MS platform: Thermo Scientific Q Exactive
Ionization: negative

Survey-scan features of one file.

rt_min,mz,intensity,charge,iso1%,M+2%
2.83,438.232,1.2e5,-,-,-
2.83,171.103,9.6e5,-,-,-
2.83,513.910,3.5e5,1,31,-
2.83,105.989,3.1e5,-,-,-
2.83,468.159,2.8e5,-,-,-
2.83,361.223,1.9e5,-,-,-
2.83,122.025,1.6e5,-,-,-
2.83,287.223,1.3e5,-,-,-
2.84,184.025,5.3e5,-,-,-
2.84,140.035,4.7e5,-,-,-
2.84,293.143,2.6e5,-,-,-
2.84,270.618,2.1e5,2,46,-
2.84,107.036,1.8e5,-,-,-
2.84,513.921,1.7e5,-,-,-
2.84,436.216,1.3e5,-,-,-
2.84,580.256,1.2e5,-,-,-
2.84,209.045,7.6e5,-,-,-
2.84,347.207,2.3e5,-,-,-
2.84,297.170,1.9e5,-,-,-
2.84,94.030,1.3e5,-,-,-
2.84,299.026,1.3e5,-,-,-
2.85,260.104,4.7e5,-,-,-
2.85,150.056,3.8e5,-,-,-
2.86,194.057,1.7e5,-,-,-
2.86,359.166,1.5e5,-,-,-
2.86,473.116,5.7e5,1,23,-
2.86,333.192,2.6e5,-,-,-
2.86,357.061,2.3e5,-,-,-
2.86,608.088,1.4e5,-,-,-
2.87,391.192,6.6e5,1,26,-
2.87,471.118,5.1e5,1,29,-
2.87,206.082,4.1e5,-,-,-
2.87,263.140,2.8e5,-,-,-
2.87,503.707,1.5e5,-,-,-
2.87,141.021,1.3e5,-,-,-
2.87,339.652,3.2e5,-,-,-
2.87,449.198,3.2e5,1,22,-
2.87,99.045,2.4e5,-,-,-
2.87,408.185,2.0e5,-,-,-
2.87,591.354,1.9e5,-,-,-
2.87,148.077,1.8e5,-,-,-
2.87,299.186,1.6e5,-,-,-
2.88,160.044,7.6e5,-,-,-
2.88,166.062,1.9e5,-,-,-
2.88,572.243,1.6e5,-,-,-
2.88,434.198,1.3e5,-,-,-
2.89,338.121,2.6e5,-,-,-
2.89,319.027,1.6e5,-,-,-
2.89,200.050,1.4e5,-,-,-
2.89,504.243,1.2e5,-,-,-
2.89,147.066,7.3e5,-,-,-
2.89,411.204,3.7e5,-,-,-
2.89,604.323,3.4e5,-,-,-
2.89,510.696,3.0e5,2,59,-
2.89,174.056,2.7e5,-,-,-
2.89,412.217,2.3e5,1,29,-
2.89,425.154,1.8e5,-,-,-
2.89,384.185,1.4e5,-,-,-
2.90,98.025,6.3e5,-,-,-
2.90,342.097,3.4e5,2,32,-
2.90,331.143,3.4e5,2,30,-
2.90,340.660,2.9e5,2,37,-
2.90,228.044,2.7e5,-,-,-
2.90,271.625,2.7e5,-,-,-
2.90,375.122,1.9e5,-,-,-
2.90,541.149,1.8e5,-,-,-
2.90,434.162,1.4e5,-,-,-
2.90,620.337,1.4e5,-,-,-
2.90,375.203,1.2e5,-,-,-
2.90,305.161,6.1e5,1,16,-
2.90,317.161,6.1e5,1,19,-
2.90,319.176,5.0e5,1,17,-
2.90,365.246,4.9e5,1,26,33
2.90,204.066,3.0e5,-,-,-
2.90,449.174,2.8e5,1,45,34
2.90,167.061,2.7e5,-,-,-
2.90,440.162,2.6e5,-,-,-
2.90,686.204,2.3e5,-,-,-
2.90,285.207,2.2e5,-,-,-
2.90,245.139,2.1e5,-,-,-
2.90,245.093,1.9e5,-,-,-
2.90,367.213,1.6e5,-,-,-
2.90,460.271,1.4e5,-,-,-
2.90,663.291,1.3e5,-,-,-
2.91,582.378,8.6e5,1,32,-
2.91,462.286,6.7e5,1,28,-
2.91,178.051,5.2e5,-,-,-
2.91,172.098,4.0e5,-,-,-
2.91,643.289,3.3e5,1,35,-
2.91,595.289,3.3e5,1,34,-
2.91,599.320,3.1e5,1,40,-
2.91,435.202,2.1e5,-,-,-
2.91,662.279,1.8e5,-,-,-
2.91,485.092,1.7e5,-,-,-
2.91,552.330,1.7e5,-,-,-
2.91,297.134,1.6e5,-,-,-
2.91,458.349,1.6e5,-,-,-
2.91,363.202,1.4e5,-,-,-
2.91,540.331,1.3e5,-,-,-
2.91,645.305,1.3e5,-,-,-
